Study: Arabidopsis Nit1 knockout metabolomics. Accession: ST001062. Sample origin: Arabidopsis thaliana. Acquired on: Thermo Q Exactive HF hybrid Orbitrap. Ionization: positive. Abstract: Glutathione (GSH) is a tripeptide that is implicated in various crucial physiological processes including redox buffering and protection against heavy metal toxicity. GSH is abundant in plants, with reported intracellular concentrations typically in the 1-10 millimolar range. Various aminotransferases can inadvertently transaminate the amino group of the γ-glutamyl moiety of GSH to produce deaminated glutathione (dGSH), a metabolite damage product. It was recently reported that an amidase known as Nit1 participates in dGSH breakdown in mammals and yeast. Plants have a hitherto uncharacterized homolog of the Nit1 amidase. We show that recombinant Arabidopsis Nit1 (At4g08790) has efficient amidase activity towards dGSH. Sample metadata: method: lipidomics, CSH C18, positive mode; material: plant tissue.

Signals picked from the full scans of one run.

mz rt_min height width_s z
840.6560 5.55 8.8e5 6 -
563.4679 5.55 7.3e5 3 1
740.5477 5.56 4.8e6 3 1
233.1125 5.56 5.5e5 19 -
490.4260 5.58 3.0e6 4 1
797.5925 5.58 1.9e6 3 2
196.6528 5.59 3.9e6 3 2
196.8976 5.59 2.9e6 3 -
196.9035 5.59 1.8e6 3 -
809.0851 5.59 1.8e6 4 -
787.5189 5.59 1.4e6 4 -
184.0736 5.59 9.7e5 2 -
792.6912 5.59 6.5e5 4 -
473.3994 5.59 5.9e5 3 -
341.3057 5.59 7.4e5 4 -
824.5564 5.59 7.1e5 4 1
533.4211 5.60 6.2e5 3 -
876.5715 5.61 7.3e5 4 -
381.3158 5.61 6.0e5 3 -
141.0006 5.62 4.1e6 29 -
902.6491 5.62 2.3e6 4 1
740.5202 5.62 1.5e6 3 1
838.5586 5.62 5.6e5 8 1
214.1021 5.63 1.2e6 21 -
217.0889 5.63 1.2e6 42 -
834.5997 5.63 6.6e5 4 1
834.2211 5.64 1.0e6 6 -
835.2221 5.64 9.0e5 4 1
765.5501 5.64 5.6e5 3 -
610.1848 5.65 9.0e5 4 1
998.2906 5.65 7.8e5 4 1
868.6443 5.65 6.0e5 4 1
828.6885 5.65 1.0e6 4 1
436.3427 5.65 8.7e5 14 -
765.6188 5.65 5.5e5 4 1
619.5304 5.66 1.3e6 4 1
826.6405 5.66 7.3e5 4 1
214.0743 5.66 5.6e5 11 -
258.0980 5.66 5.5e5 34 -
131.1626 5.67 1.4e6 10 -
414.3735 5.67 6.2e5 3 -
611.5561 5.67 4.5e6 7 1
629.5668 5.67 3.7e6 4 1
664.6039 5.67 2.2e6 4 1
805.6121 5.67 1.8e6 4 1
669.5594 5.68 2.6e6 4 1
692.6367 5.68 1.6e6 5 1
413.2668 5.68 7.7e5 7 -
685.5567 5.68 5.8e5 4 1
656.5837 5.68 5.6e5 5 1
767.6559 5.68 5.4e5 4 -
214.0804 5.70 1.5e6 40 -
301.1414 5.70 3.0e6 7 1
627.5513 5.70 8.1e5 7 1
913.5107 5.70 7.1e5 2 1
891.5280 5.71 4.5e6 3 1
905.5801 5.71 2.4e6 3 1
829.5814 5.71 2.3e6 3 1
824.6252 5.71 1.2e6 4 1
550.4476 5.71 9.2e5 3 1
766.6532 5.73 1.5e6 4 -
774.2546 5.73 1.1e6 4 1
667.5449 5.73 8.2e5 4 1
151.0756 5.73 2.0e6 4 1
187.0578 5.73 6.0e5 17 -
751.6308 5.75 3.3e6 4 1
281.1654 5.75 7.4e5 42 -
805.5886 5.75 6.4e5 3 -
767.6318 5.75 3.3e6 3 1
811.6727 5.75 1.5e6 5 -
887.5671 5.75 1.1e6 6 1
814.6976 5.75 1.0e6 5 -
547.3461 5.75 1.0e6 3 1
532.4403 5.76 5.0e6 4 1
814.6302 5.76 3.9e6 5 1
828.6557 5.76 3.5e6 3 1
850.6390 5.76 2.6e6 6 1
758.5702 5.76 1.7e6 3 1
163.1331 5.76 1.7e6 49 -
760.5858 5.76 1.6e6 3 1
515.4134 5.76 1.5e6 4 1
896.6745 5.76 1.3e6 3 1
788.5186 5.76 1.2e6 6 1
901.5494 5.76 1.2e6 3 1
186.1353 5.76 9.3e5 3 -
537.5361 5.76 7.3e5 4 -
603.5355 5.76 6.9e5 3 1
613.5631 5.76 6.8e5 3 -
996.7147 5.76 6.5e5 3 1
186.1406 5.76 6.1e5 3 -
769.4874 5.76 5.6e5 9 1
666.6054 5.76 5.3e5 4 1
196.1615 5.76 5.3e5 4 -
800.6172 5.78 1.6e6 3 1
919.5584 5.78 9.9e5 4 1
540.5358 5.78 2.2e6 3 1
770.5709 5.78 1.6e6 4 1
791.5658 5.78 1.5e6 4 1
868.6077 5.78 1.4e6 5 1
834.6000 5.78 7.2e5 3 1
560.4718 5.78 6.9e5 6 -
1001.6694 5.78 5.4e5 3 1
993.6500 5.79 1.9e6 3 1
988.6942 5.79 6.9e5 4 1
680.5981 5.80 6.0e5 7 -
206.0896 5.81 9.1e5 41 -
747.6087 5.81 9.0e5 7 1
366.2644 5.81 1.4e6 36 -
300.1450 5.81 1.1e6 60 -
551.4255 5.81 7.4e5 4 1
842.5919 5.82 3.8e6 5 1
451.3577 5.82 2.1e6 4 1
131.1625 5.82 1.4e6 4 -
864.5736 5.82 9.7e5 4 1
503.4102 5.82 6.9e5 3 1
805.6136 5.82 6.4e5 5 1
659.5384 5.83 8.7e5 5 1
209.0811 5.83 6.2e5 9 -
191.0706 5.83 5.9e5 13 -
629.4553 5.84 2.7e6 3 1
478.3898 5.84 1.0e6 7 -
654.5826 5.84 6.3e5 8 1
789.6168 5.84 4.1e6 4 -
573.4886 5.84 3.6e6 3 1
313.2739 5.84 2.4e6 3 1
335.2583 5.84 2.4e6 3 1
152.1285 5.84 1.9e6 3 -
662.5732 5.84 1.6e6 4 1
152.1325 5.84 1.2e6 3 -
678.6041 5.84 8.3e5 2 1
152.3792 5.84 7.4e5 3 -
671.4399 5.84 7.1e5 4 1
151.0756 5.84 7.1e5 4 -
619.5457 5.84 6.7e5 9 1
791.6233 5.84 6.3e5 3 -
766.6524 5.84 6.1e5 3 -
153.3672 5.84 5.5e5 3 -
617.5149 5.85 9.4e5 3 1
160.0230 5.86 5.7e5 32 -
903.5631 5.86 5.6e5 3 -
767.6335 5.86 7.5e5 3 1
1165.0094 5.87 1.3e6 2 1
214.1009 5.87 1.2e6 13 -
607.3917 5.88 6.1e5 4 -
778.5913 5.89 4.2e6 3 1
707.4924 5.89 3.7e6 4 -
574.5179 5.89 3.7e6 5 -
736.5441 5.89 2.3e6 4 1
165.8606 5.89 1.9e6 3 -
165.8651 5.89 1.2e6 3 -
753.5495 5.89 1.1e6 3 1
748.5924 5.89 9.0e5 4 -
166.1114 5.89 8.4e5 3 -
170.1171 5.89 8.0e5 4 -
812.5807 5.89 6.5e5 4 -
731.4927 5.89 6.4e5 4 1
792.6056 5.89 6.2e5 2 1
701.4106 5.89 6.0e5 4 1
723.5092 5.89 5.7e5 3 -
170.1217 5.89 5.6e5 3 -
166.1159 5.89 5.5e5 3 -
406.7943 5.89 1.0e6 4 1
800.6176 5.89 9.3e5 4 -
214.1022 5.90 1.1e6 15 -
159.0306 5.90 8.0e5 33 -
575.5217 5.91 1.4e6 4 -
805.6127 5.91 6.8e5 5 1
801.6207 5.91 6.8e5 6 -
856.6078 5.91 6.5e5 5 1
848.5064 5.91 6.4e5 4 1
800.6561 5.92 1.1e6 7 1
887.5668 5.93 1.2e6 6 1
313.2741 5.95 3.9e6 4 1
339.2899 5.95 3.0e6 4 1
577.5199 5.95 2.9e6 4 1
611.5564 5.95 1.3e6 4 -
595.5306 5.95 1.2e6 4 -
612.5591 5.95 8.5e5 4 1
141.0006 5.96 3.4e6 3 -
629.5669 5.96 1.5e6 4 1
324.2174 5.96 3.9e6 14 1
770.5711 5.96 3.3e6 3 1
802.6412 5.96 3.2e6 4 1
795.5395 5.96 1.2e6 4 1
420.8098 5.96 1.2e6 3 2
664.6035 5.96 1.1e6 4 1
840.6130 5.96 8.1e5 4 1
692.6364 5.96 6.8e5 4 1
669.5596 5.96 6.1e5 6 1
747.6090 5.96 5.6e5 8 -
865.5278 5.97 7.4e5 3 1
792.5543 5.97 6.6e5 4 1
909.5387 5.98 1.7e6 4 1
762.6021 5.99 2.8e6 4 1
596.5266 5.99 1.1e6 4 1
891.5282 5.99 7.7e5 4 -
892.5310 5.99 7.4e5 3 -
812.6942 6.01 2.5e6 6 1
475.4307 6.01 9.1e5 3 1
151.0757 6.01 6.7e5 3 -
938.6795 6.01 4.9e6 3 1
766.6537 6.01 8.7e5 3 1
768.5790 6.02 2.7e6 4 1
925.5391 6.02 1.2e6 4 1
413.2668 6.02 8.3e5 9 1
301.1414 6.03 3.4e6 10 1
787.6023 6.03 5.9e5 4 -
436.3427 6.04 9.6e5 14 -
903.5651 6.05 2.7e6 4 1
782.6468 6.05 2.0e6 4 1
156.1134 6.05 1.0e6 60 1
187.0619 6.05 9.4e5 33 -
812.5796 6.05 7.1e5 4 1
236.1680 6.06 1.7e6 13 1
478.3900 6.06 8.8e5 12 1
765.6186 6.06 5.8e5 11 1
209.0811 6.06 5.3e5 15 -
811.6731 6.07 1.1e6 3 -
200.0740 6.07 7.0e5 17 -
242.1210 6.07 5.8e5 33 -
228.1052 6.07 5.6e5 41 -
654.6046 6.07 4.3e6 4 1
767.6348 6.07 3.6e6 3 1
366.2645 6.07 1.5e6 13 1
810.5997 6.07 1.3e6 5 1
969.6496 6.07 7.7e5 4 1
159.0113 6.07 7.2e5 59 -
887.7300 6.07 5.5e5 4 1
996.7180 6.07 5.3e5 2 1
141.0006 6.09 4.0e6 22 -
219.0479 6.09 7.1e5 43 -
188.0551 6.09 5.6e5 15 -
800.6250 6.10 3.7e6 4 1
814.6338 6.10 8.8e5 4 1
852.6498 6.10 6.9e5 4 -
907.5341 6.12 2.4e6 3 1
856.6078 6.12 5.7e5 3 1
908.2375 6.14 6.0e5 4 -
1088.7070 6.15 5.6e5 5 1
980.6480 6.16 4.0e6 7 1
224.1324 6.16 7.6e5 5 -
953.6014 6.16 6.3e5 4 -
878.5212 6.16 5.7e5 3 1
1008.6828 6.17 1.1e6 5 1
223.6323 6.18 4.9e6 5 -
223.3889 6.18 3.9e6 5 2
720.5542 6.18 3.2e6 6 1
223.6393 6.18 2.9e6 5 2
994.6651 6.18 2.2e6 5 1
834.5315 6.18 7.2e5 4 -
894.0562 6.18 6.4e5 5 -
223.1302 6.18 6.1e5 4 -
937.5305 6.19 5.7e5 4 -
568.4280 6.21 1.0e6 4 1
839.6596 6.21 7.0e5 4 -
751.5518 6.21 5.5e5 3 -
522.5981 6.21 1.7e6 5 1
685.2047 6.22 6.1e5 3 -
684.2039 6.23 6.7e5 3 -
870.6219 6.24 1.2e6 3 1
838.6579 6.24 1.0e6 4 -
552.4331 6.24 9.7e5 6 1
713.6237 6.24 6.4e5 4 1
915.5257 6.24 3.6e6 3 1
131.1625 6.24 1.6e6 8 -
782.6450 6.24 8.4e5 2 1
939.5491 6.25 2.7e6 4 1
896.6735 6.25 1.3e6 3 1
475.4306 6.25 1.2e6 5 -
746.5713 6.25 1.1e6 4 1
714.6566 6.25 1.0e6 5 1
214.0804 6.26 1.2e6 6 -
448.8411 6.26 8.6e5 3 2
325.2895 6.26 6.7e5 4 1
203.1797 6.26 1.9e6 4 1
217.1953 6.26 1.5e6 4 1
407.3677 6.26 1.2e6 5 1
285.2582 6.26 1.0e6 6 1
339.3052 6.26 9.0e5 8 1
189.1640 6.26 8.4e5 5 1
597.5403 6.26 8.0e5 5 1
421.3833 6.26 7.9e5 4 1
135.1170 6.26 7.9e5 5 -
177.1641 6.26 6.7e5 5 -
191.1796 6.26 6.7e5 4 -
245.2269 6.26 6.3e5 6 -
163.1483 6.26 5.8e5 6 -
231.2109 6.26 5.3e5 4 -
353.3208 6.27 9.8e5 5 1
812.6936 6.27 9.5e5 5 1
149.1327 6.27 8.2e5 5 1
327.3050 6.27 6.4e5 4 1
151.0756 6.27 6.2e5 3 -
826.6780 6.27 5.8e5 3 1
766.6519 6.28 1.0e6 4 1
810.6019 6.28 7.4e5 4 1
866.5893 6.28 5.8e5 8 1
543.4932 6.29 1.6e6 5 1
739.6290 6.29 1.6e6 7 -
759.6770 6.29 1.2e6 3 -
802.7453 6.29 7.1e5 3 1
257.2268 6.29 6.8e5 5 -
259.2424 6.29 6.3e5 5 -
907.5343 6.29 1.6e6 4 1
800.6594 6.29 8.1e5 4 -
790.6203 6.30 1.8e6 5 1
848.2732 6.31 8.0e5 3 1
552.5151 6.31 1.1e6 4 1
219.0478 6.31 7.2e5 58 -
313.2740 6.33 5.0e6 3 1
337.2740 6.33 4.1e6 3 1
789.6168 6.33 3.5e6 5 -
753.6192 6.33 2.3e6 4 1
593.5151 6.33 1.7e6 3 1
631.4712 6.33 1.7e6 4 1
271.2424 6.33 1.6e6 7 1
152.6324 6.33 1.3e6 3 -
152.6364 6.33 8.5e5 3 -
529.4780 6.33 7.9e5 8 -
683.4844 6.33 7.1e5 4 1
263.2372 6.33 7.0e5 3 -
696.6175 6.33 6.7e5 5 -
867.5435 6.33 8.4e5 3 1
673.4558 6.33 6.1e5 4 1
931.5960 6.35 1.6e6 3 1
214.0741 6.37 5.5e5 10 -
141.0006 6.38 3.9e6 7 -
636.5564 6.38 4.6e6 5 1
301.1414 6.38 3.4e6 6 1
214.0805 6.38 1.5e6 4 -
325.2210 6.38 7.6e5 13 -
641.5122 6.39 2.8e6 4 1
878.6700 6.39 1.7e6 4 -
856.6890 6.39 1.5e6 6 1
619.5474 6.39 8.0e5 3 1
413.2668 6.39 8.0e5 5 1
214.1018 6.40 1.2e6 11 -
852.6552 6.41 2.4e6 4 1
830.6731 6.41 2.3e6 4 1
794.5687 6.41 1.8e6 4 1
879.6738 6.41 8.7e5 4 -
887.5692 6.41 7.0e5 4 -
442.4049 6.42 3.2e6 3 1
753.6185 6.42 1.7e6 3 1
407.3678 6.42 1.4e6 4 1
892.6096 6.42 1.3e6 3 1
776.6938 6.42 7.5e5 3 1
866.6658 6.42 6.6e5 4 1
840.6499 6.43 1.6e6 3 1
891.5653 6.43 2.5e6 3 1
339.3052 6.43 1.3e6 4 1
896.6223 6.43 9.0e5 3 1
461.4150 6.43 6.4e5 3 1
325.2895 6.43 5.8e5 4 1
395.3677 6.43 5.7e5 4 1
578.5307 6.43 5.6e5 9 1
714.6569 6.43 5.4e5 4 1
327.3050 6.43 5.4e5 4 -
214.0778 6.45 1.5e6 67 -
223.3818 6.47 1.6e6 3 2
552.5149 6.47 1.2e6 3 1
223.6324 6.47 1.2e6 3 2
223.3889 6.47 1.1e6 3 2
981.6525 6.47 8.6e5 2 1
980.6490 6.47 8.3e5 6 -
562.5357 6.47 7.7e5 4 1
223.6394 6.47 7.5e5 3 -
875.5704 6.47 6.9e5 2 1
994.6645 6.47 6.4e5 4 1
565.5678 6.47 5.9e5 4 1
700.6484 6.51 6.3e5 4 1
568.4285 6.52 5.1e6 3 -
862.6182 6.52 3.7e6 3 1
880.6297 6.52 3.5e6 4 1
131.1626 6.52 1.7e6 8 -
664.5883 6.52 1.6e6 3 1
686.6463 6.52 1.0e6 2 1
749.6647 6.52 9.4e5 2 -
619.5297 6.52 9.4e5 3 1
209.0811 6.52 8.2e5 3 -
820.5504 6.52 6.5e5 3 1
410.7786 6.52 6.4e5 11 -
420.8099 6.52 6.2e5 4 2
840.6125 6.52 5.5e5 3 1
735.6848 6.52 5.3e5 2 -
548.5047 6.52 5.3e5 3 1
854.6651 6.52 7.6e5 4 1
902.6119 6.52 7.5e5 4 1
258.0980 6.52 6.7e5 61 -
781.5820 6.52 6.1e5 4 -
701.5492 6.55 1.1e6 4 1
696.5915 6.55 3.8e6 3 1
165.1277 6.55 3.6e6 4 1
730.6513 6.55 2.7e6 8 1
760.6987 6.55 2.1e6 5 -
617.6030 6.55 1.7e6 4 1
782.6462 6.55 1.1e6 7 1
759.6819 6.55 7.0e5 8 -
858.6236 6.55 5.6e5 6 1
787.6018 6.55 5.3e5 5 -
